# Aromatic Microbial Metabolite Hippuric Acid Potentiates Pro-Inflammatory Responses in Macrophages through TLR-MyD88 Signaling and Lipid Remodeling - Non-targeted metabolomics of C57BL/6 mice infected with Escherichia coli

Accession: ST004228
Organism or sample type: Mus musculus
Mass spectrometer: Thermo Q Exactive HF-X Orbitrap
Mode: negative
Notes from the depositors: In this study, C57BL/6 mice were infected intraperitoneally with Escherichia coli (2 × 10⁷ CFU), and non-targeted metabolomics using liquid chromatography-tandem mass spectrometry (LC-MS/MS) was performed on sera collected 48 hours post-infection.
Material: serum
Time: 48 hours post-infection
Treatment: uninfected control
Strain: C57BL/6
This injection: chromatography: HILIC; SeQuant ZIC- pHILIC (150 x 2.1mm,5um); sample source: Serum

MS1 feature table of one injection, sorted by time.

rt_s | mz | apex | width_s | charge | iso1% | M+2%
104 | 142.0999 | 1.3e6 | 19 | - | - | -
104 | 285.2073 | 1.1e6 | 19 | - | - | -
104 | 155.0714 | 7.1e5 | 22 | - | - | -
104 | 255.2410 | 4.9e5 | 11 | - | - | -
104 | 598.3736 | 3.5e5 | 12 | - | - | -
104 | 609.3613 | 2.9e5 | 11 | - | - | -
104 | 462.2998 | 2.8e5 | 16 | - | - | -
104 | 611.3768 | 2.1e5 | 9 | - | - | -
104 | 335.0596 | 2.1e5 | 19 | - | - | -
105 | 171.1028 | 7.0e5 | 29 | - | - | -
105 | 331.1918 | 6.3e5 | 18 | - | - | -
105 | 148.1000 | 4.6e5 | 19 | - | - | -
105 | 445.2731 | 3.3e5 | 17 | - | - | -
105 | 526.2950 | 3.2e5 | 17 | - | - | -
105 | 407.0071 | 2.9e5 | 9 | - | - | -
105 | 175.9906 | 2.4e5 | 9 | - | - | -
106 | 478.2944 | 2.8e6 | 21 | 1 | 26 | -
106 | 480.3102 | 2.2e6 | 20 | 1 | 24 | -
106 | 496.2815 | 1.7e6 | 19 | 1 | 31 | -
106 | 508.2605 | 1.3e6 | 20 | - | - | -
106 | 283.1916 | 9.2e5 | 19 | - | - | -
106 | 544.3422 | 8.4e5 | 18 | - | - | -
106 | 630.3434 | 6.0e5 | 21 | 1 | 36 | -
106 | 502.2949 | 5.9e5 | 20 | - | - | -
106 | 169.0871 | 4.1e5 | 39 | - | - | -
106 | 598.3164 | 3.7e5 | 18 | - | - | -
106 | 456.2242 | 3.1e5 | 12 | - | - | -
106 | 142.6016 | 2.9e5 | 18 | - | - | -
106 | 473.3277 | 2.8e5 | 18 | - | - | -
106 | 116.0798 | 2.7e5 | 10 | - | - | -
108 | 542.3262 | 3.6e6 | 19 | 1 | 33 | -
108 | 182.0460 | 1.6e6 | 19 | - | - | -
108 | 512.2790 | 1.2e6 | 19 | 1 | 32 | -
108 | 508.3413 | 6.5e5 | 20 | - | - | -
108 | 571.3459 | 6.4e5 | 17 | - | - | -
108 | 610.3736 | 5.9e5 | 15 | - | - | -
108 | 185.0820 | 5.5e5 | 25 | - | - | -
108 | 147.0922 | 4.9e5 | 18 | - | - | -
108 | 520.3317 | 4.0e5 | 17 | - | - | -
108 | 300.1818 | 3.9e5 | 11 | - | - | -
108 | 436.2836 | 3.7e5 | 22 | - | - | -
108 | 69.8156 | 3.3e5 | 15 | - | - | -
108 | 68.9957 | 3.0e5 | 17 | - | - | -
108 | 199.0977 | 3.0e5 | 25 | - | - | -
108 | 309.1112 | 3.0e5 | 8 | - | - | -
108 | 146.0909 | 2.8e5 | 23 | - | - | -
108 | 564.3103 | 2.8e5 | 15 | - | - | -
108 | 210.1628 | 2.7e5 | 9 | - | - | -
108 | 296.0996 | 2.7e5 | 11 | - | - | -
108 | 596.3586 | 2.7e5 | 9 | - | - | -
108 | 146.0926 | 2.5e5 | 20 | - | - | -
108 | 145.5886 | 2.2e5 | 16 | - | - | -
108 | 201.0770 | 2.2e5 | 22 | - | - | -
108 | 65.0416 | 2.1e5 | 9 | - | - | -
109 | 483.2524 | 3.6e6 | 19 | - | - | -
109 | 514.2850 | 2.5e6 | 19 | 1 | 32 | -
109 | 141.0921 | 1.9e6 | 19 | - | - | -
109 | 135.0921 | 6.4e5 | 10 | - | - | -
109 | 536.2790 | 6.3e5 | 18 | - | - | -
109 | 568.3628 | 6.1e5 | 17 | - | - | -
109 | 447.2886 | 5.2e5 | 19 | - | - | -
109 | 165.0194 | 3.5e5 | 40 | - | - | -
109 | 153.0922 | 2.8e5 | 12 | - | - | -
109 | 375.1817 | 2.7e5 | 19 | - | - | -
110 | 452.2788 | 3.6e6 | 17 | - | - | -
110 | 520.3417 | 3.4e6 | 20 | 1 | 33 | -
110 | 492.3102 | 3.2e6 | 19 | 1 | 26 | -
110 | 566.3262 | 2.4e6 | 21 | - | - | -
110 | 484.2601 | 2.0e6 | 19 | 1 | 48 | -
110 | 345.2074 | 1.5e6 | 22 | 1 | 25 | -
110 | 163.0401 | 6.5e5 | 15 | - | - | -
110 | 189.9899 | 4.7e5 | 11 | - | - | -
110 | 67.1488 | 4.6e5 | 18 | - | - | -
110 | 181.0273 | 4.6e5 | 17 | - | - | -
110 | 509.2637 | 4.5e5 | 16 | - | - | -
110 | 140.0843 | 4.5e5 | 8 | - | - | -
110 | 491.2422 | 4.4e5 | 16 | - | - | -
110 | 566.3470 | 3.9e5 | 13 | - | - | -
110 | 506.3257 | 3.7e5 | 18 | - | - | -
110 | 305.1430 | 3.6e5 | 11 | - | - | -
110 | 545.3453 | 3.4e5 | 15 | - | - | -
110 | 67.1494 | 3.1e5 | 18 | - | - | -
110 | 109.3181 | 2.4e5 | 17 | - | - | -
110 | 109.3191 | 2.3e5 | 13 | - | - | -
111 | 115.0764 | 3.6e6 | 25 | - | - | -
111 | 490.2946 | 2.4e6 | 17 | 1 | 25 | -
111 | 540.3105 | 9.1e5 | 18 | 1 | 33 | -
111 | 578.3112 | 8.3e5 | 12 | 1 | 44 | -
111 | 451.2473 | 6.7e5 | 16 | - | - | -
111 | 486.2758 | 5.4e5 | 19 | - | - | -
111 | 928.5709 | 4.1e5 | 8 | - | - | -
111 | 580.2998 | 3.9e5 | 7 | - | - | -
111 | 109.0295 | 3.7e5 | 13 | - | - | -
111 | 190.9823 | 3.6e5 | 8 | - | - | -
111 | 450.2632 | 3.1e5 | 8 | - | - | -
111 | 513.2266 | 3.1e5 | 16 | - | - | -
111 | 151.0832 | 2.5e5 | 15 | - | - | -
112 | 377.2701 | 3.1e6 | 13 | 1 | 30 | -
112 | 492.2503 | 1.4e6 | 13 | 1 | 25 | -
112 | 550.3163 | 1.2e6 | 16 | 1 | 33 | -
